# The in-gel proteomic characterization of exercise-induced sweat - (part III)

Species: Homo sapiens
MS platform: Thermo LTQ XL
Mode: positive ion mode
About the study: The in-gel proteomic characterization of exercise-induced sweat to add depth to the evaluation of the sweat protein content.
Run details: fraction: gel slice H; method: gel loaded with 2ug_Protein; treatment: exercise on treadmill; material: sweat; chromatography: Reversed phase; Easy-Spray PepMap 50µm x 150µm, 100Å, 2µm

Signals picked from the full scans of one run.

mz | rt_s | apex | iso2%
595.379 | 3576 | 2.6e4 | -
551.353 | 3576 | 2.2e4 | -
794.524 | 3576 | 1.7e4 | -
838.550 | 3576 | 1.6e4 | -
507.327 | 3576 | 1.4e4 | -
926.602 | 3576 | 2.2e3 | -
719.490 | 3576 | 7.2e2 | -
711.426 | 3585 | 6.7e3 | -
751.517 | 3585 | 2.2e3 | -
429.317 | 3593 | 4.8e3 | -
619.437 | 3593 | 2.6e3 | -
575.411 | 3593 | 2.0e3 | -
561.395 | 3593 | 2.0e3 | -
639.627 | 3602 | 9.7e3 | -
746.561 | 3602 | 2.8e3 | -
702.534 | 3602 | 1.5e3 | -
922.665 | 3602 | 1.0e3 | -
1111.289 | 3602 | 1.0e3 | -
381.279 | 3610 | 1.8e4 | -
445.222 | 3610 | 1.2e4 | -
398.240 | 3610 | 1.1e4 | -
467.204 | 3610 | 6.6e3 | -
397.274 | 3610 | 5.1e3 | -
1072.306 | 3610 | 4.4e3 | 100
790.587 | 3610 | 3.7e3 | -
441.296 | 3610 | 3.5e3 | -
551.502 | 3610 | 3.4e3 | -
411.122 | 3610 | 2.7e3 | -
423.240 | 3610 | 2.6e3 | -
1128.314 | 3610 | 2.5e3 | -
365.284 | 3610 | 2.1e3 | -
407.300 | 3610 | 1.6e3 | -
1076.304 | 3610 | 1.6e3 | -
834.614 | 3610 | 1.5e3 | -
379.263 | 3610 | 1.3e3 | -
523.470 | 3610 | 1.1e3 | -
427.245 | 3610 | 7.4e2 | -
407.275 | 3610 | 5.2e2 | -
371.162 | 3618 | 1.8e4 | -
440.267 | 3618 | 1.7e4 | -
